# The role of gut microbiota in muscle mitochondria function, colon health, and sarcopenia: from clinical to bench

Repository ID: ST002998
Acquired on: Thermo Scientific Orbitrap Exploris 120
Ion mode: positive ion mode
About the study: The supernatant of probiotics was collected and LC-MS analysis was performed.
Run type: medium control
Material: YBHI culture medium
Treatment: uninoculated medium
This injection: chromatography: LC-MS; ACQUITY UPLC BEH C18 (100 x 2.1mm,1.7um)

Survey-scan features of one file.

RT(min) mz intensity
0.69 267.1 5.3e6
0.70 170.1 3.7e8
0.70 225.1 6.0e7
0.70 282.1 5.2e6
0.72 170.1 6.4e8
0.72 251.1 1.3e8
0.72 74.1 4.6e7
0.72 152.1 4.3e7
0.72 276.1 1.2e7
0.72 259.1 4.0e6
0.75 154.1 4.1e6
0.76 164.1 1.6e7
0.76 97.1 4.1e6
0.78 285.1 1.8e7
0.78 166.1 5.3e6
0.79 184.1 1.9e7
0.80 246.1 1.4e7
0.80 214.1 1.2e7
0.80 213.1 9.4e6
0.80 197.1 7.8e6
0.81 229.1 1.1e7
0.84 301.1 1.2e7
0.85 198.1 4.5e6
0.86 199.1 5.9e7
0.88 209.1 6.7e6
0.89 167.1 1.8e7
0.89 226.1 1.1e7
0.90 276.1 1.1e8
0.90 259.1 3.3e7
0.90 298.1 1.3e7
0.91 181.1 1.5e7
0.92 195.1 7.3e7
0.92 245.1 7.1e7
0.92 235.1 6.2e7
0.92 212.1 6.1e7
0.92 228.1 1.2e7
0.92 282.1 6.7e6
0.92 211.1 5.3e6
0.92 290.2 4.7e6
0.93 185.1 2.6e7
0.93 313.2 4.3e6
0.95 179.2 1.8e7
0.95 193.2 1.0e7
1.00 111.0 6.6e7
1.00 257.1 1.7e7
1.00 83.0 1.7e7
1.00 469.2 4.5e6
1.03 235.1 2.6e9
1.04 251.1 3.6e8
1.04 273.1 4.2e6
1.07 285.1 4.5e7
1.12 212.1 6.9e7
1.12 74.1 1.2e7
1.13 313.2 1.4e7
1.13 234.1 4.3e6
1.14 212.1 8.2e7
1.14 165.1 1.8e7
1.14 195.1 1.5e7
1.16 150.1 4.3e6
1.17 315.1 4.9e6
1.19 184.1 1.0e7
1.19 215.1 6.1e6
1.20 245.1 1.9e7
1.20 199.1 9.9e6
1.20 226.1 7.6e6
1.21 136.1 1.1e7
1.23 378.2 4.9e6
1.24 237.1 7.3e7
1.24 358.3 5.0e6
1.28 136.1 2.2e8
1.28 269.1 2.3e7
1.28 191.2 4.3e6
1.33 278.1 1.4e7
1.34 151.1 5.4e6
1.35 713.1 4.7e6
1.36 219.1 8.1e6
1.37 122.1 1.6e7
1.37 105.1 1.5e7
1.38 293.2 4.3e6
1.41 268.1 7.6e7
1.41 227.1 6.6e7
1.44 114.1 5.7e8
1.44 227.1 9.4e7
1.44 250.1 2.4e7
1.44 243.1 1.2e7
1.45 324.1 4.1e6
1.47 137.0 9.6e7
1.47 159.0 1.1e7
1.48 404.1 2.3e7
1.48 200.1 4.3e6
1.49 268.1 8.6e8
1.50 183.1 7.2e6
1.52 74.1 7.7e6
1.57 154.1 4.2e6
1.58 229.1 6.2e6
1.62 195.1 5.5e6
1.63 201.1 4.6e6
1.68 235.1 4.6e8
1.73 279.2 4.7e7
1.73 711.1 4.4e6
